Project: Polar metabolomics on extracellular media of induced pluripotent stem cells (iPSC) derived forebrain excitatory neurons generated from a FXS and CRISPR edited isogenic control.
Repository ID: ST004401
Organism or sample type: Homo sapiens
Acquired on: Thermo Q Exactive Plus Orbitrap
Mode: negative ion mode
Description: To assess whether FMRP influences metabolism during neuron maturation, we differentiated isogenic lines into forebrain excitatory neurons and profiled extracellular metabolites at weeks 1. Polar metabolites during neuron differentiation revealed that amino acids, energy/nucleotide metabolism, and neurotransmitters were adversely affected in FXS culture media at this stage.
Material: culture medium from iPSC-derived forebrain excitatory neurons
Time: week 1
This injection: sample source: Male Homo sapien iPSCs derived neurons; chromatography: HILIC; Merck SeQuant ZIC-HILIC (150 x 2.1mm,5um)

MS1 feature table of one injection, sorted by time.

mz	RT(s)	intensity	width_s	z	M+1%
125.054	40	5.1e4	36	-	-
85.003	40	4.9e4	13	-	-
132.030	40	4.7e4	6	-	-
163.050	40	4.3e4	9	-	-
126.055	40	4.3e4	6	-	-
165.030	40	3.6e4	7	-	-
207.052	40	3.5e4	15	-	-
173.065	41	6.1e4	13	-	-
152.038	41	5.4e4	13	-	-
139.006	41	5.2e4	6	-	-
112.984	41	3.9e4	6	-	-
71.012	41	3.6e4	6	-	-
106.005	41	3.4e4	22	-	-
217.092	41	3.3e4	6	-	-
155.045	43	6.2e4	31	-	-
192.041	43	4.8e4	17	-	-
178.025	43	4.2e4	12	-	-
135.044	43	4.2e4	13	-	-
201.041	44	5.5e4	35	-	-
221.068	44	4.7e4	16	-	-
106.075	44	4.1e4	6	-	-
107.038	46	1.6e5	6	-	-
119.975	49	3.9e4	19	-	-
115.002	50	7.8e4	119	-	-
171.102	50	6.8e4	58	-	-
152.038	50	5.5e4	12	-	-
137.939	50	5.5e4	10	-	-
99.925	50	4.5e4	6	-	-
205.109	50	4.1e4	17	-	-
71.012	50	3.9e4	16	-	-
117.020	52	2.2e5	16	-	-
192.041	52	5.2e4	10	-	-
206.068	52	4.9e4	12	-	-
163.050	52	4.4e4	7	-	-
233.068	52	3.4e4	13	-	-
227.057	52	3.1e4	4	-	-
215.057	53	6.9e4	44	-	-
144.044	53	5.4e4	7	-	-
211.081	53	5.3e4	10	-	-
256.095	53	5.2e4	10	-	-
